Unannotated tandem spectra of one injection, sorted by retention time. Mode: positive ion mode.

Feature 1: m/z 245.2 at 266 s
<pre>
'244.9': 25
'237.2': 4
'236.5': 9
'234.6': 20
'232.0': 5
'230.2': 8
'227.9': 5
'227.1': 43
'221.7': 19
'218.5': 7
'216.9': 27
'216.2': 5
'209.1': 7
'205.2': 11
'202.9': 11
'200.4': 5
'199.1': 16
'190.0': 8
'187.1': 4
'185.9': 7
'183.1': 4
'178.8': 5
'174.3': 10
'172.5': 8
'159.1': 4
'148.3': 8
'143.9': 15
'143.0': 6
'140.8': 9
'132.0': 13
'131.2': 9
'124.9': 4
'124.1': 6
'119.9': 22
'104.9': 49
'85.9': 100
</pre>

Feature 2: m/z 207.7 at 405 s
<pre>
'203.8': 24
'202.7': 28
'199.0': 53
'193.5': 15
'190.2': 5
'189.6': 100
'188.3': 18
'184.7': 42
'179.7': 22
'175.9': 17
'167.2': 28
'165.6': 40
'164.0': 16
'162.1': 55
'151.8': 24
'150.0': 26
'149.1': 18
'148.0': 89
'138.2': 10
'137.1': 6
'135.0': 18
'133.8': 18
'132.9': 8
'130.8': 7
'124.1': 17
'123.1': 14
'121.8': 10
'121.0': 3
'105.7': 6
'104.8': 73
'98.3': 9
'85.9': 3
'72.0': 3
</pre>

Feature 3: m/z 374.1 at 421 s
<pre>
'365.7': 5
'357.1': 3
'356.0': 62
'338.0': 3
'329.9': 4
'314.4': 3
'245.0': 9
'242.9': 100
'242.0': 6
'227.0': 6
'224.8': 4
'215.0': 12
'131.9': 6
</pre>

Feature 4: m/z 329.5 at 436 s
<pre>
'320.3': 16
'319.6': 38
'318.2': 48
'314.1': 22
'313.0': 12
'312.1': 18
'311.1': 100
'309.2': 8
'306.4': 32
'301.4': 9
'300.7': 9
'299.0': 15
'298.2': 36
'296.9': 46
'286.2': 13
'284.5': 9
'283.3': 16
'281.3': 9
'272.6': 18
'269.5': 8
'265.5': 9
'258.4': 9
'252.9': 53
'250.5': 11
'248.1': 12
'244.2': 8
'237.0': 8
'235.6': 11
'230.1': 10
'217.0': 13
'211.0': 10
'210.0': 17
'204.2': 10
'174.0': 11
'162.0': 8
'136.2': 8
</pre>

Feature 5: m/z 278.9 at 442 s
<pre>
'270.1': 5
'263.8': 6
'261.2': 8
'256.2': 6
'250.4': 4
'247.0': 5
'243.1': 5
'233.1': 5
'204.9': 100
'204.2': 21
'166.0': 9
'148.8': 27
'129.8': 5
'120.0': 21
'85.8': 6
</pre>

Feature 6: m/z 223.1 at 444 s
<pre>
'222.9': 8
'214.0': 11
'205.9': 4
'205.0': 80
'200.2': 5
'195.1': 13
'191.7': 4
'187.0': 6
'180.9': 8
'179.0': 7
'178.0': 5
'177.0': 62
'175.0': 4
'173.0': 5
'167.0': 14
'165.2': 4
'163.0': 27
'160.8': 4
'158.9': 4
'153.2': 4
'149.0': 9
'140.9': 17
'138.9': 5
'138.0': 3
'135.0': 15
'130.8': 3
'122.9': 6
'120.9': 6
'110.9': 9
'109.1': 8
'99.0': 4
'96.8': 100
'94.7': 15
'92.7': 10
'88.7': 4
'80.9': 24
</pre>

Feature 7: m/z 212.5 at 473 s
<pre>
'200.6': 5
'195.1': 4
'194.0': 4
'185.1': 86
'169.2': 3
'168.0': 100
'157.0': 6
'140.2': 8
'127.9': 13
'104.8': 7
'85.8': 8
'71.9': 20
</pre>

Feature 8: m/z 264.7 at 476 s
<pre>
'264.3': 34
'260.7': 15
'259.0': 23
'255.7': 100
'249.6': 16
'248.3': 33
'247.1': 100
'246.4': 37
'242.2': 37
'241.1': 32
'238.9': 20
'221.1': 25
'220.0': 10
'218.1': 19
'215.9': 10
'215.0': 56
'213.9': 20
'208.8': 17
'207.3': 43
'206.0': 12
'202.2': 8
'194.0': 22
'193.0': 43
'191.2': 11
'187.8': 8
'180.1': 17
'178.9': 9
'167.9': 10
'167.1': 10
'165.7': 20
'150.9': 12
'144.9': 42
'134.8': 16
'120.0': 60
'105.0': 19
'85.9': 8
</pre>

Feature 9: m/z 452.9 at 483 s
<pre>
'444.4': 8
'443.6': 15
'442.1': 6
'441.3': 12
'436.2': 13
'435.1': 42
'434.2': 6
'425.1': 6
'421.3': 11
'417.9': 4
'410.8': 5
'407.2': 9
'398.6': 100
'397.7': 26
'396.6': 19
'394.9': 11
'393.5': 6
'391.5': 4
'386.2': 6
'382.2': 5
'380.8': 11
'369.5': 8
'361.6': 5
'356.4': 14
'355.4': 5
'350.8': 7
'347.3': 6
'340.6': 11
'340.0': 21
'339.1': 13
'338.1': 6
'324.4': 10
'323.7': 12
'284.6': 4
'249.0': 99
'133.1': 4
</pre>

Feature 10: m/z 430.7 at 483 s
<pre>
'422.8': 17
'421.8': 13
'421.2': 79
'415.6': 19
'414.1': 23
'413.2': 100
'412.1': 88
'407.9': 13
'400.2': 11
'399.2': 16
'395.2': 23
'384.0': 22
'362.5': 19
'359.1': 29
'351.4': 15
'346.3': 11
'342.2': 13
'340.7': 49
'339.3': 10
'337.3': 12
'331.9': 11
'324.9': 11
'317.2': 26
'316.5': 53
'314.9': 17
'314.0': 13
'303.9': 18
'301.0': 47
'300.0': 20
'299.1': 57
'283.1': 14
'278.0': 11
'265.0': 18
'246.1': 25
'228.0': 13
'199.1': 11
</pre>

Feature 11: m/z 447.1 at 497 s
<pre>
'438.0': 6
'429.1': 12
'428.0': 5
'423.6': 3
'410.9': 3
'392.4': 32
'391.6': 7
'391.0': 7
'387.7': 6
'374.9': 14
'374.0': 7
'357.0': 4
'356.3': 4
'353.5': 7
'350.5': 87
'349.7': 100
'349.0': 5
'348.2': 14
'346.7': 7
'346.0': 5
'344.9': 10
'332.7': 73
'331.8': 12
'322.4': 4
'321.5': 3
'315.0': 3
'304.6': 21
'303.6': 3
'278.7': 9
'278.0': 4
'247.1': 4
'236.6': 4
</pre>

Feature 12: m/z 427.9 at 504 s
<pre>
'423.1': 19
'419.2': 37
'418.2': 31
'411.1': 13
'410.2': 80
'409.3': 100
'408.6': 20
'402.1': 17
'400.8': 18
'398.3': 12
'396.4': 24
'395.4': 11
'391.3': 22
'383.7': 44
'373.2': 21
'372.2': 15
'369.1': 18
'365.1': 13
'355.7': 26
'344.1': 35
'339.2': 24
'330.3': 54
'328.0': 34
'313.1': 38
'312.0': 27
'311.3': 29
'308.0': 21
'296.0': 38
'267.1': 14
'263.2': 16
'238.3': 12
'234.2': 24
'229.0': 12
'198.7': 26
'196.7': 24
'186.1': 12
</pre>

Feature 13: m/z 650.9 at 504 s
<pre>
'643.0': 24
'642.2': 43
'641.5': 49
'640.2': 27
'634.2': 32
'633.1': 67
'632.0': 100
'623.6': 19
'622.8': 19
'619.3': 33
'615.0': 29
'607.2': 53
'606.3': 24
'592.5': 21
'588.5': 59
'587.4': 21
'569.4': 24
'559.4': 25
'553.1': 35
'549.4': 37
'546.0': 54
'537.5': 47
'536.7': 31
'519.4': 24
'518.2': 38
'504.6': 18
'503.4': 39
'485.2': 63
'463.6': 25
'455.7': 29
'449.1': 24
'447.3': 26
'446.5': 51
'433.1': 37
'338.8': 22
'334.2': 18
</pre>

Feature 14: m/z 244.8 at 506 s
<pre>
'234.6': 3
'230.6': 5
'228.2': 3
'227.2': 32
'224.2': 38
'221.7': 7
'216.9': 23
'215.2': 11
'208.3': 11
'204.0': 6
'202.9': 9
'199.0': 11
'197.1': 100
'190.4': 21
'189.1': 10
'188.2': 15
'187.0': 6
'184.2': 6
'180.8': 7
'175.2': 7
'163.1': 10
'161.1': 10
'158.8': 7
'150.8': 5
'145.5': 6
'144.2': 28
'134.9': 15
'129.1': 5
'120.2': 6
'104.7': 30
'93.3': 9
'85.9': 17
'76.6': 5
</pre>

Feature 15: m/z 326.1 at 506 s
<pre>
'308.0': 3
'289.9': 4
'268.9': 100
'241.3': 21
'240.4': 7
'239.8': 4
'233.2': 3
'232.3': 31
'231.2': 3
</pre>

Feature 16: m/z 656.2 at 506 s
<pre>
'647.4': 50
'639.4': 31
'638.3': 72
'637.2': 100
'628.7': 21
'625.0': 24
'624.3': 16
'621.4': 16
'620.3': 15
'616.7': 16
'612.4': 31
'611.8': 26
'611.2': 18
'610.4': 17
'594.3': 24
'591.1': 27
'579.6': 21
'575.7': 21
'570.2': 17
'555.9': 14
'554.3': 18
'542.2': 23
'541.1': 29
'526.3': 31
'525.3': 43
'524.5': 52
'512.5': 14
'509.2': 14
'506.8': 21
'493.2': 34
'470.6': 23
'469.9': 19
'468.4': 18
'451.3': 30
'394.2': 16
'371.2': 15
</pre>

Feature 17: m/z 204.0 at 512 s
<pre>
'204.1': 9
'194.5': 13
'189.0': 57
'187.0': 10
'185.9': 100
'176.0': 66
'175.1': 3
'167.9': 6
'162.0': 6
'161.1': 16
'159.1': 4
'158.2': 10
'149.7': 3
'148.0': 17
'144.9': 11
'143.9': 12
'143.0': 3
'133.9': 4
'131.9': 10
'128.9': 5
'128.0': 5
'126.0': 6
'122.3': 6
'121.7': 22
'119.9': 24
'111.7': 3
'104.7': 26
'92.9': 4
'85.7': 94
'85.0': 6
</pre>

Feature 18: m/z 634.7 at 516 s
<pre>
'626.2': 53
'625.3': 36
'619.1': 22
'618.3': 22
'617.2': 56
'616.2': 100
'613.4': 14
'608.1': 14
'602.2': 19
'600.8': 16
'596.8': 29
'590.3': 35
'580.1': 26
'574.7': 18
'573.1': 27
'572.3': 21
'571.3': 29
'570.2': 71
'562.6': 16
'558.1': 21
'553.0': 32
'536.3': 20
'523.3': 30
'521.3': 26
'520.4': 29
'519.1': 15
'506.3': 20
'503.1': 24
'502.4': 20
'487.6': 31
'460.4': 19
'449.2': 16
'434.2': 21
'430.3': 25
'423.2': 20
'245.1': 19
</pre>

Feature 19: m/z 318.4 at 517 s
<pre>
'309.1': 8
'301.1': 3
'300.0': 14
'289.9': 5
'288.7': 17
'282.1': 5
'261.6': 28
'260.9': 100
'233.6': 5
'232.9': 6
'224.6': 13
'223.7': 5
'204.8': 3
'176.6': 3
'158.9': 6
</pre>

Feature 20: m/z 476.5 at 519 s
<pre>
'467.3': 40
'459.2': 23
'458.1': 63
'455.1': 10
'454.2': 16
'452.8': 14
'444.2': 19
'443.2': 12
'440.2': 18
'439.4': 17
'433.0': 11
'432.4': 11
'430.9': 9
'424.4': 16
'422.7': 10
'421.3': 24
'419.7': 8
'419.0': 14
'414.1': 12
'412.3': 8
'405.1': 13
'404.0': 100
'403.1': 41
'388.9': 16
'386.9': 10
'378.9': 9
'374.0': 24
'361.2': 17
'348.4': 10
'345.8': 11
'345.1': 12
'344.4': 14
'281.7': 8
'250.0': 12
'248.9': 27
'230.1': 12
</pre>

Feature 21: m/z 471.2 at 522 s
<pre>
'465.1': 13
'463.1': 28
'462.2': 42
'461.6': 66
'455.4': 14
'454.1': 15
'453.0': 100
'449.2': 35
'444.0': 13
'428.2': 17
'426.8': 17
'424.7': 22
'416.0': 11
'414.5': 21
'407.7': 12
'406.8': 11
'405.1': 28
'398.9': 64
'396.5': 13
'389.7': 19
'378.9': 26
'374.3': 35
'358.3': 44
'357.6': 49
'356.1': 67
'355.1': 14
'344.1': 10
'340.1': 33
'339.1': 13
'306.4': 10
'261.1': 14
'247.2': 10
'244.8': 11
'243.1': 52
'229.0': 10
'210.8': 17
</pre>

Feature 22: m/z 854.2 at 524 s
<pre>
'837.5': 16
'836.3': 60
'835.3': 100
'831.8': 12
'824.7': 12
'822.0': 26
'819.9': 7
'817.3': 9
'809.3': 16
'792.2': 8
'791.3': 10
'779.3': 9
'773.3': 12
'772.4': 11
'764.9': 12
'763.0': 8
'756.4': 12
'754.4': 8
'739.0': 10
'738.0': 34
'705.3': 8
'690.6': 11
'684.3': 13
'682.8': 10
'679.3': 19
'676.8': 16
'674.0': 12
'673.3': 15
'626.2': 11
'624.1': 16
'621.8': 8
'619.4': 11
'604.9': 10
'538.1': 24
'511.2': 13
'475.7': 8
</pre>

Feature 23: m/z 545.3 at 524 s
<pre>
'535.9': 26
'533.1': 6
'530.8': 5
'528.1': 68
'527.1': 100
'523.1': 6
'515.7': 7
'514.3': 8
'513.3': 6
'510.0': 81
'509.0': 42
'501.3': 14
'500.2': 9
'498.7': 9
'483.4': 9
'482.2': 9
'462.3': 6
'455.9': 11
'447.1': 5
'445.8': 10
'442.3': 6
'431.8': 5
'430.1': 6
'428.0': 76
'414.1': 14
'410.9': 8
'398.0': 7
'396.1': 8
'385.6': 6
'345.1': 40
'328.2': 8
'314.0': 8
'313.0': 7
'295.6': 13
'232.1': 26
'214.9': 7
</pre>

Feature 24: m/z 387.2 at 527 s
<pre>
'378.9': 29
'377.8': 70
'370.1': 40
'369.0': 75
'364.5': 25
'360.2': 11
'358.3': 90
'356.2': 16
'355.1': 39
'350.0': 10
'341.6': 27
'329.8': 13
'308.6': 15
'307.8': 14
'305.4': 11
'302.7': 15
'297.0': 15
'292.7': 17
'290.2': 11
'289.2': 23
'284.8': 48
'283.0': 12
'274.2': 15
'270.6': 20
'266.1': 15
'255.8': 48
'250.2': 20
'245.2': 13
'241.0': 52
'223.0': 13
'213.0': 100
'202.9': 29
'188.1': 62
'185.0': 82
'157.1': 20
'129.2': 13
</pre>

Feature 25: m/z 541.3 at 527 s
<pre>
'531.9': 6
'528.9': 3
'524.2': 4
'523.2': 17
'509.4': 3
'497.2': 6
'452.0': 100
'426.1': 9
'424.0': 14
</pre>

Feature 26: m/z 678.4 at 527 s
<pre>
'669.1': 21
'661.2': 45
'660.1': 100
'659.2': 28
'656.9': 23
'655.7': 13
'648.3': 15
'647.5': 19
'646.4': 24
'644.0': 15
'642.0': 19
'634.5': 28
'633.2': 34
'624.2': 26
'615.8': 13
'597.0': 22
'575.5': 28
'566.5': 26
'564.1': 35
'561.2': 17
'554.6': 14
'549.7': 16
'547.2': 21
'546.1': 38
'545.2': 20
'532.2': 19
'529.4': 22
'528.4': 16
'518.2': 13
'517.5': 13
'516.4': 24
'515.4': 29
'493.8': 17
'475.1': 19
'474.0': 35
'411.2': 13
</pre>

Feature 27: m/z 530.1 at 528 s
<pre>
'521.3': 22
'520.5': 18
'514.6': 15
'512.2': 100
'511.3': 67
'508.3': 11
'498.8': 22
'489.4': 13
'484.2': 13
'476.4': 17
'473.2': 13
'470.2': 15
'468.3': 20
'466.0': 14
'458.2': 11
'455.1': 16
'448.6': 14
'440.9': 17
'431.3': 16
'429.9': 11
'416.2': 16
'415.1': 22
'414.0': 17
'412.9': 47
'399.0': 57
'398.0': 29
'397.1': 30
'395.1': 28
'394.5': 19
'382.6': 17
'369.2': 27
'367.2': 31
'354.9': 11
'317.3': 12
'299.8': 20
'247.2': 19
</pre>

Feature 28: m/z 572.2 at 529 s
<pre>
'563.1': 37
'562.2': 14
'554.2': 100
'553.4': 41
'544.7': 8
'540.3': 21
'528.3': 100
'527.5': 18
'522.3': 8
'518.5': 14
'510.2': 95
'505.4': 11
'492.3': 37
'490.8': 23
'482.4': 11
'475.4': 8
'469.7': 9
'469.1': 36
'468.3': 10
'458.1': 9
'457.1': 28
'456.0': 13
'455.1': 9
'452.1': 27
'441.1': 24
'440.2': 20
'425.1': 38
'424.1': 26
'423.1': 14
'411.1': 27
'396.9': 12
'358.2': 8
'355.8': 9
'312.0': 24
'309.8': 9
'246.0': 12
</pre>

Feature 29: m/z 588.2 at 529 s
<pre>
'579.5': 22
'578.5': 23
'571.1': 12
'570.1': 100
'569.1': 50
'552.0': 12
'544.3': 52
'543.5': 21
'526.3': 29
'521.9': 13
'514.8': 10
'506.4': 18
'499.0': 11
'497.6': 20
'485.9': 14
'473.2': 15
'472.1': 13
'471.1': 16
'469.9': 23
'469.1': 9
'457.2': 41
'456.1': 42
'454.9': 74
'454.0': 16
'441.0': 31
'440.0': 22
'438.8': 10
'427.1': 28
'426.2': 19
'413.2': 9
'362.1': 13
'356.2': 16
'344.2': 15
'342.0': 50
'229.1': 15
'228.3': 13
</pre>

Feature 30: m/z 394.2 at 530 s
<pre>
'385.4': 17
'384.8': 14
'384.0': 13
'377.2': 18
'376.1': 93
'371.9': 7
'367.9': 6
'364.1': 14
'363.2': 8
'362.2': 10
'358.2': 13
'348.6': 5
'347.7': 7
'337.2': 6
'336.3': 6
'334.6': 9
'331.3': 10
'320.3': 6
'300.9': 5
'297.0': 7
'292.9': 9
'292.3': 23
'282.1': 26
'281.1': 6
'277.5': 6
'263.1': 33
'262.5': 7
'260.9': 5
'246.1': 5
'237.0': 5
'229.0': 100
'228.4': 15
'207.0': 6
'200.9': 33
'166.0': 20
'119.8': 4
</pre>

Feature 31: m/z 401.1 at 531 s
<pre>
'392.5': 12
'391.7': 17
'388.9': 7
'385.0': 7
'384.1': 3
'383.0': 58
'372.3': 5
'370.9': 6
'369.7': 3
'368.9': 4
'364.4': 4
'357.2': 4
'356.4': 8
'355.0': 24
'351.2': 4
'344.1': 5
'343.1': 6
'341.2': 7
'335.7': 4
'313.4': 5
'302.2': 4
'299.2': 4
'298.4': 9
'288.0': 7
'286.6': 5
'283.9': 36
'280.2': 5
'270.0': 21
'245.0': 4
'239.1': 16
'231.1': 13
'225.0': 6
'212.9': 100
'189.0': 9
'184.9': 21
'171.0': 4
</pre>

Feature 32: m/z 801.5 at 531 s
<pre>
'785.5': 24
'784.5': 32
'783.5': 100
'782.5': 29
'772.1': 20
'771.5': 13
'764.1': 92
'755.9': 9
'755.1': 91
'746.7': 9
'746.0': 88
'737.2': 10
'732.8': 18
'726.2': 9
'725.5': 9
'719.3': 16
'709.2': 9
'708.0': 20
'707.2': 18
'702.1': 9
'699.0': 15
'698.3': 22
'693.5': 12
'689.3': 20
'688.2': 18
'680.8': 11
'669.4': 9
'642.5': 9
'640.1': 9
'636.3': 11
'634.8': 15
'632.1': 10
'625.9': 16
'620.2': 12
'599.4': 9
'550.2': 15
</pre>

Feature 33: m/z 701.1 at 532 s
<pre>
'692.6': 6
'691.8': 24
'683.9': 22
'683.1': 35
'682.3': 54
'656.5': 7
'638.7': 13
'628.9': 18
'620.3': 16
'619.4': 6
'618.0': 8
'612.0': 16
'611.2': 7
'600.9': 7
'596.2': 9
'587.4': 9
'586.2': 15
'585.2': 18
'581.0': 11
'569.9': 8
'555.0': 9
'554.2': 100
'553.2': 24
'539.3': 13
'538.1': 10
'536.0': 11
'525.7': 15
'509.6': 11
'497.0': 7
'476.4': 7
'474.9': 92
'455.1': 33
'441.1': 11
'437.0': 10
'403.0': 7
'355.9': 7
</pre>

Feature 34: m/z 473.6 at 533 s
<pre>
'464.9': 36
'464.0': 20
'456.1': 18
'455.1': 100
'449.6': 7
'443.2': 14
'441.4': 9
'438.1': 10
'436.9': 10
'435.5': 8
'431.0': 7
'430.2': 8
'429.2': 11
'428.3': 10
'419.6': 12
'414.1': 11
'412.3': 17
'401.1': 11
'395.1': 11
'383.9': 8
'365.5': 8
'360.0': 11
'358.1': 13
'356.1': 14
'343.5': 7
'342.1': 39
'340.9': 18
'340.0': 15
'326.2': 14
'303.3': 9
'261.1': 57
'247.1': 13
'246.3': 10
'243.0': 53
'229.0': 12
'213.0': 13
</pre>

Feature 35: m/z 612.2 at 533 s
<pre>
'594.0': 35
'548.1': 7
'447.0': 100
'419.0': 4
'376.1': 20
'358.0': 7
'260.9': 10
</pre>

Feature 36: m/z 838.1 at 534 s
<pre>
'828.2': 18
'821.3': 14
'820.3': 67
'819.3': 100
'816.3': 26
'813.3': 16
'802.1': 14
'801.1': 17
'799.1': 16
'794.7': 13
'794.0': 13
'785.3': 13
'770.8': 19
'767.4': 13
'766.3': 25
'763.0': 15
'748.1': 18
'738.3': 13
'737.0': 13
'733.5': 14
'732.2': 34
'730.0': 14
'723.4': 14
'705.3': 20
'704.3': 15
'690.7': 36
'686.4': 15
'685.5': 14
'676.4': 24
'675.2': 26
'658.3': 13
'652.1': 22
'644.7': 14
'633.1': 34
'561.0': 14
'257.0': 15
</pre>

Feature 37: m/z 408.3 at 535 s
<pre>
'398.9': 13
'391.2': 6
'390.2': 30
'389.6': 4
'387.3': 3
'343.9': 4
'305.6': 4
'294.9': 5
'293.0': 5
'279.1': 17
'277.0': 20
'260.9': 4
'243.0': 100
'215.1': 11
'166.0': 7
</pre>

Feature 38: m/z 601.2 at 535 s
<pre>
'592.4': 19
'591.3': 13
'584.1': 29
'583.1': 60
'582.1': 29
'579.0': 14
'569.0': 8
'565.2': 6
'564.1': 6
'556.2': 6
'555.3': 9
'552.5': 9
'544.5': 6
'537.3': 5
'533.9': 5
'520.0': 13
'512.0': 14
'496.2': 6
'487.8': 6
'485.9': 16
'485.1': 18
'484.1': 7
'483.4': 7
'470.1': 100
'469.0': 19
'467.0': 7
'464.2': 5
'455.0': 8
'453.1': 9
'452.0': 29
'441.7': 5
'429.2': 23
'375.2': 14
'356.5': 8
'340.8': 8
'244.1': 7
</pre>

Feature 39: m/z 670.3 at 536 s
<pre>
'661.0': 23
'653.3': 55
'652.2': 45
'651.4': 40
'641.3': 12
'638.1': 17
'627.5': 13
'626.2': 31
'625.0': 32
'609.6': 12
'605.3': 11
'604.3': 13
'590.2': 12
'589.0': 13
'582.1': 10
'581.2': 17
'571.7': 16
'571.0': 15
'567.3': 11
'558.6': 12
'556.3': 12
'555.5': 15
'554.9': 100
'538.3': 10
'524.1': 11
'523.1': 21
'507.3': 12
'506.1': 15
'504.9': 9
'499.3': 10
'468.4': 12
'466.2': 10
'456.2': 13
'426.5': 16
'351.7': 10
'244.2': 10
</pre>

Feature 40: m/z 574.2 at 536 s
<pre>
'565.2': 26
'564.4': 40
'557.0': 25
'556.1': 100
'555.1': 94
'551.0': 16
'540.4': 17
'537.8': 17
'536.4': 20
'530.2': 54
'529.2': 24
'528.5': 22
'512.3': 26
'493.6': 17
'485.1': 16
'484.2': 67
'480.1': 23
'471.9': 16
'470.0': 19
'469.2': 34
'468.1': 21
'459.2': 17
'458.4': 26
'455.0': 24
'453.9': 17
'453.1': 40
'443.0': 77
'442.0': 62
'441.0': 33
'427.1': 36
'426.0': 18
'425.3': 24
'424.6': 17
'413.1': 18
'411.1': 32
'386.0': 16
</pre>

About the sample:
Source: Okeania plumata
Instrument: LTQ Advantage Max spectrometer
Method: LTQ Advantage Max
Material: cyanobacteria
Dataset: Cyanobacteria, Okeania plumata
